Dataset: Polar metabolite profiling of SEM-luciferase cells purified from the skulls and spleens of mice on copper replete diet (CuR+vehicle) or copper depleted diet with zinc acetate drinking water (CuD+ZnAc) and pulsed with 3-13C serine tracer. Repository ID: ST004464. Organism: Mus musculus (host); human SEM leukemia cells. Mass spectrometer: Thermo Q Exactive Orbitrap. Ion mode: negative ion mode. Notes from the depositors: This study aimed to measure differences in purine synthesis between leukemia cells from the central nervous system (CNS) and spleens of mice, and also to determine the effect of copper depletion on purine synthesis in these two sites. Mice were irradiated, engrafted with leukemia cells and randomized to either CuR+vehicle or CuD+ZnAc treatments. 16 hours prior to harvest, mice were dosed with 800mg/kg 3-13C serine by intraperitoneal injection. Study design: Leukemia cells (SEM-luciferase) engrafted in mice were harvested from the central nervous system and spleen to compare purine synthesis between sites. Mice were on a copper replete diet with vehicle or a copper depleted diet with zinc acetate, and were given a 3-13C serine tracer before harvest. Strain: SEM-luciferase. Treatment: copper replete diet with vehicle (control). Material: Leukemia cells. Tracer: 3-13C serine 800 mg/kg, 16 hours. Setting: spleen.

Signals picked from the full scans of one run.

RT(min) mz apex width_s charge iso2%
14.17 125.900 1.8e5 14 - -
14.23 442.933 7.2e5 23 1 15
14.23 139.999 1.2e5 81 - -
14.27 214.000 3.3e6 184 - -
14.29 431.048 1.9e5 23 - -
14.29 252.486 1.7e5 15 - -
14.31 195.087 3.5e5 26 - -
14.31 205.095 1.7e5 19 - -
14.31 178.060 1.5e5 22 - -
14.33 138.094 3.2e5 22 - -
14.33 505.979 2.8e5 15 - -
14.35 197.979 2.4e5 49 - -
14.35 175.017 1.6e5 34 - -
14.37 183.113 2.0e6 22 - -
14.37 131.083 1.1e6 23 - -
14.37 156.078 1.1e5 16 - -
14.39 96.970 2.1e6 36 - -
14.39 111.009 1.9e6 32 - -
14.39 174.108 3.4e5 25 - -
14.39 228.994 2.0e5 72 - -
14.39 235.079 1.2e5 21 - -
14.41 125.900 2.0e5 14 - -
14.45 116.929 1.5e6 143 - -
14.45 134.895 4.4e5 67 - -
14.45 236.005 1.8e5 87 - -
14.45 91.030 1.1e5 101 - -
14.46 117.020 1.4e6 30 - -
14.46 254.982 9.5e5 15 - -
14.46 546.977 2.4e5 23 - -
14.46 272.985 1.1e5 21 - -
14.48 125.900 1.8e5 39 - -
14.50 259.047 2.8e5 14 - -
14.50 277.057 2.4e5 18 - -
14.50 274.951 1.8e5 69 - -
14.52 112.937 1.8e5 14 - -
14.54 175.017 1.3e5 14 - -
14.58 214.986 7.1e5 27 - -
14.58 325.911 3.1e5 12 - -
14.60 273.884 1.3e5 65 - -
14.62 519.051 2.6e5 14 1 -
14.62 230.981 1.6e5 21 - -
14.64 155.000 7.6e5 13 - -
14.64 185.987 6.6e5 36 - -
14.64 215.978 3.9e5 31 - -
14.64 449.106 1.3e5 14 - -
14.64 231.973 1.1e5 29 - -
14.72 194.906 2.0e6 149 - -
14.72 229.977 1.8e6 33 - -
14.72 80.965 1.3e6 31 - -
14.72 254.016 6.3e5 90 - -
14.72 187.120 2.1e5 21 - -
14.74 106.041 1.8e5 20 - -
14.74 117.929 1.8e5 62 - -
14.76 715.946 1.2e5 29 - -
14.78 195.906 3.3e5 68 - -
14.80 381.971 2.2e5 19 - -
14.80 357.468 1.7e5 19 - -
14.80 356.027 1.1e5 19 - -
14.82 136.892 1.5e5 66 - -
14.84 111.009 1.8e6 9 - -
14.86 112.988 5.1e5 19 - -
14.86 175.018 1.6e5 28 - -
14.88 197.978 2.6e5 24 - -
14.88 373.043 2.4e5 13 - -
14.88 197.979 2.1e5 11 - -
14.90 145.015 1.4e6 129 - -
14.92 175.033 1.2e5 11 - -
14.97 313.932 1.3e5 50 - -
14.99 125.900 2.0e5 59 - -
15.01 254.982 1.9e6 15 1 5
15.03 111.009 1.5e6 11 - -
15.05 96.960 9.7e5 151 - -
15.05 175.033 1.3e5 9 - -
15.13 311.881 1.9e5 52 - -
15.13 215.986 1.3e5 58 - -
15.15 216.982 1.2e5 65 - -
15.17 106.996 3.7e6 24 - -
15.17 111.009 1.7e6 12 - -
15.17 105.019 1.2e6 112 - -
15.17 89.025 1.2e6 65 - -
15.17 313.879 1.6e5 35 - -
15.17 175.017 1.3e5 20 - -
15.19 155.000 8.9e5 22 - -
15.19 396.972 1.4e5 21 - -
15.23 112.988 5.0e5 11 - -
15.25 410.738 1.2e5 20 - -
15.27 426.956 2.9e6 19 1 -
15.27 153.991 1.5e5 70 - -
15.29 378.989 1.1e6 22 1 -
15.29 106.041 3.0e5 6 - -
15.29 319.970 1.9e5 23 - -
15.31 432.943 3.8e5 22 - -
15.31 204.977 2.0e5 9 - -
15.33 366.971 8.2e5 23 1 14
15.33 183.971 2.7e5 21 - -
15.33 167.994 1.4e5 22 - -
15.35 147.030 3.7e6 130 - -
15.35 322.981 7.5e5 23 - -
15.35 167.976 5.3e5 21 - -
15.35 212.974 4.5e5 21 - -
15.35 126.986 2.1e5 28 - -
15.35 414.952 1.8e5 19 - -
15.35 102.742 1.6e5 22 - -
15.35 511.888 1.3e5 18 - -
15.35 211.966 1.2e5 22 - -
15.37 168.984 6.1e5 21 - -
15.37 410.938 4.1e5 19 - -
15.37 410.998 2.5e5 21 - -
15.37 197.977 2.0e5 27 - -
15.37 258.922 1.8e5 105 - -
15.37 292.983 1.7e5 22 - -
15.37 105.976 1.5e5 20 - -
15.37 822.931 1.4e5 11 - -
15.39 428.952 2.0e5 11 - -
15.39 454.925 1.7e5 18 - -
15.39 414.963 1.7e5 21 - -
15.39 154.981 1.1e5 54 - -
15.40 117.020 1.3e6 90 - -
15.40 510.887 4.5e5 20 - -
15.40 275.980 1.6e5 15 - -
15.40 323.984 1.3e5 23 - -
15.44 197.996 1.5e5 13 - -
15.46 106.996 3.3e6 43 - -
15.46 245.954 2.6e5 26 - -
15.46 229.000 1.3e5 14 - -
15.48 88.004 7.6e5 88 - -
15.48 125.900 1.5e5 21 - -
15.54 155.000 8.1e5 25 - -
15.60 444.949 5.1e5 21 1 -
15.60 241.036 1.2e5 45 - -
15.62 111.009 1.7e6 6 - -
15.62 100.986 6.3e5 52 - -
15.62 382.966 3.0e5 27 - -
15.62 225.005 2.5e5 33 - -
15.64 231.993 1.4e5 15 - -
15.66 141.002 1.1e6 19 1 -
15.66 335.009 2.2e5 22 - -
15.66 192.912 1.3e5 73 - -
15.68 138.020 9.1e5 8 - -
15.68 184.992 3.8e5 19 - -
15.68 197.997 1.6e5 26 - -
15.70 111.009 1.4e6 6 - -
15.70 227.998 1.5e5 14 - -
15.72 271.988 1.2e6 15 1 6
15.72 444.966 1.4e5 20 - -
15.74 175.017 1.2e5 24 - -
15.74 351.004 1.2e5 15 - -
15.78 197.978 1.8e5 35 - -
15.78 408.005 1.5e5 22 - -
15.80 395.950 2.2e5 19 - -
15.80 365.009 1.6e5 19 - -
15.80 125.900 1.3e5 12 - -
15.89 197.980 1.7e5 12 - -
15.89 175.017 1.3e5 19 - -
15.89 153.991 1.1e5 28 - -
15.93 389.477 3.9e5 27 2 -
15.95 112.988 4.5e5 9 - -
15.95 779.964 1.9e5 29 1 -
15.95 125.900 1.6e5 12 - -
15.97 288.950 1.7e5 78 - -
16.01 112.988 4.5e5 7 - -
16.03 111.009 1.5e6 21 - -
16.07 106.041 3.6e5 7 - -
16.07 365.973 2.5e5 18 - -
16.07 125.900 1.5e5 8 - -
16.07 390.475 1.1e5 24 - -
16.15 111.009 1.6e6 7 - -
16.15 117.020 1.2e6 5 - -
16.15 272.884 5.1e5 71 - -
16.15 112.988 4.3e5 18 - -
16.15 96.978 3.6e5 64 - -
16.15 175.033 1.1e5 22 - -
16.17 197.997 1.8e5 60 - -
16.21 353.976 1.7e5 26 - -
16.23 106.996 3.0e6 51 - -
16.23 138.020 1.1e6 29 - -
16.23 231.975 2.1e5 22 - -
16.23 208.935 2.0e5 82 - -
16.23 125.900 1.5e5 13 - -
16.33 111.009 1.7e6 7 - -
16.33 89.025 1.2e6 85 - -
16.33 197.977 1.4e5 6 - -
16.34 80.965 1.5e6 120 - -
16.34 261.967 2.8e5 20 - -
16.36 381.989 4.7e5 18 - -
16.36 406.904 1.7e5 51 - -
16.38 125.900 1.7e5 8 - -
16.42 313.932 2.6e5 86 - -
16.46 112.988 4.2e5 8 - -
16.46 106.041 1.4e5 8 - -
16.48 111.009 1.6e6 15 - -
16.50 132.868 2.4e5 99 - -
16.52 235.954 2.8e5 85 - -
16.52 328.926 1.8e5 117 - -
16.54 134.865 1.5e5 106 - -
16.56 297.884 2.9e5 102 - -
16.60 125.900 1.9e5 27 - -
16.66 254.016 5.4e5 107 - -
16.68 105.019 1.0e6 17 - -
16.68 112.988 4.5e5 15 - -
16.70 425.972 1.4e5 20 - -
16.78 138.020 1.1e6 35 - -
16.80 228.994 1.7e5 34 - -
16.80 158.976 1.1e5 17 - -
16.82 117.020 1.3e6 39 - -
16.82 401.961 2.8e5 20 - -
16.95 112.988 4.1e5 12 - -
17.05 105.019 1.1e6 19 - -
17.05 145.015 9.8e5 6 - -
17.05 197.978 1.4e5 12 - -
17.05 106.041 1.2e5 13 - -
17.09 111.009 1.5e6 6 - -
17.09 96.970 1.4e6 11 - -
17.09 112.988 4.3e5 9 - -
17.19 111.009 1.4e6 6 - -
17.23 197.978 1.4e5 12 - -
17.27 100.986 1.1e6 35 - -
17.27 106.041 2.3e5 8 - -
17.31 112.988 4.2e5 12 - -
17.43 112.988 3.7e5 7 - -
17.47 138.020 9.4e5 15 - -
